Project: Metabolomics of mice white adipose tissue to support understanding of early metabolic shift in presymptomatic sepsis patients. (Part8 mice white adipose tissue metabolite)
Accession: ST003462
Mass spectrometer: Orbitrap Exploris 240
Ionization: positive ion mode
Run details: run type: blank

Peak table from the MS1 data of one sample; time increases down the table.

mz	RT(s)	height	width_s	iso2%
349.811	36	2.0e4	58	-
462.825	36	3.0e5	49	-
460.830	36	8.4e4	48	-
398.805	36	4.8e4	53	-
483.817	36	2.0e4	36	-
480.836	37	1.1e5	48	-
472.731	38	2.0e4	41	-
463.808	39	7.0e4	46	-
277.881	39	2.2e4	53	-
118.966	39	1.5e5	56	-
364.798	39	1.9e4	5	-
482.835	40	7.3e4	48	-
132.066	40	2.5e4	71	-
389.808	40	2.0e4	39	-
172.992	41	2.0e5	50	-
266.873	42	3.3e4	73	-
260.878	42	2.2e4	42	-
484.828	43	1.1e5	56	-
479.854	43	3.7e4	45	-
172.008	44	2.9e4	46	-
110.060	44	2.4e4	78	-
295.892	46	4.5e4	54	-
294.908	46	3.3e4	64	-
227.201	46	2.0e4	64	-
478.840	49	2.7e4	48	-
363.790	50	5.7e4	53	-
330.337	52	3.4e4	74	-
138.981	54	2.1e4	73	-
203.223	55	1.2e5	4	-
488.822	55	3.3e4	34	-
160.181	58	5.3e4	5	-
258.251	58	2.6e4	71	-
166.086	58	1.9e4	64	-
265.889	58	5.1e4	77	-
104.951	58	2.0e4	42	-
306.894	58	1.9e4	34	-
124.039	59	2.4e4	80	-
148.977	61	2.1e5	58	-
130.965	61	1.8e5	4	-
116.986	61	8.5e4	4	-
446.853	61	3.5e4	4	-
347.817	61	2.6e4	4	-
448.750	61	2.5e4	4	-
246.905	61	2.2e4	3	-
248.901	61	2.8e5	4	-
102.970	61	1.6e5	4	-
230.890	61	9.1e4	4	-
137.970	61	8.6e4	80	-
266.911	61	5.9e4	5	-
120.957	61	5.0e4	3	-
247.916	61	3.9e4	3	-
376.820	61	3.7e4	6	-
139.965	61	3.6e4	77	-
394.831	61	3.3e4	4	-
266.887	61	3.2e4	4	-
134.996	61	3.1e4	3	-
166.987	61	3.0e4	53	-
120.981	61	2.7e4	3	-
133.974	61	2.7e4	75	-
265.927	61	2.3e4	3	-
88.953	61	2.1e4	4	-
163.112	63	1.9e4	76	-
90.964	64	2.3e4	61	-
189.073	65	5.7e4	3	-
314.850	65	5.0e4	4	-
115.037	65	4.8e4	3	-
236.072	65	2.2e4	7	-
127.039	65	1.9e4	61	-
87.968	66	5.2e4	62	-
439.785	66	2.9e4	4	-
144.013	66	3.1e4	10	-
271.871	67	4.4e4	7	-
354.769	67	2.2e4	7	-
253.860	68	3.4e4	6	-
478.840	68	2.4e4	16	-
460.830	69	7.8e4	17	-
144.997	69	5.1e4	13	-
118.962	69	2.1e4	75	-
156.077	69	2.0e4	3	-
484.828	69	1.3e5	16	-
470.811	69	5.1e4	16	-
481.819	70	4.7e4	16	-
488.822	70	2.9e4	7	-
463.827	71	4.5e4	16	-
135.969	72	4.3e5	75	-
90.948	72	9.0e4	44	-
136.953	72	8.4e4	37	-
119.086	72	2.5e4	78	-
267.885	72	1.9e4	66	-
176.972	72	2.4e5	247	-
88.069	73	5.8e4	3	-
252.144	73	4.9e4	20	-
157.170	73	4.4e4	3	-
175.119	73	3.6e4	3	-
76.076	73	2.1e4	7	-
131.975	73	2.0e4	54	-
135.081	74	3.0e5	4	-
107.086	74	1.1e5	3	-
253.017	74	9.4e4	3	-
152.086	74	8.6e4	3	-
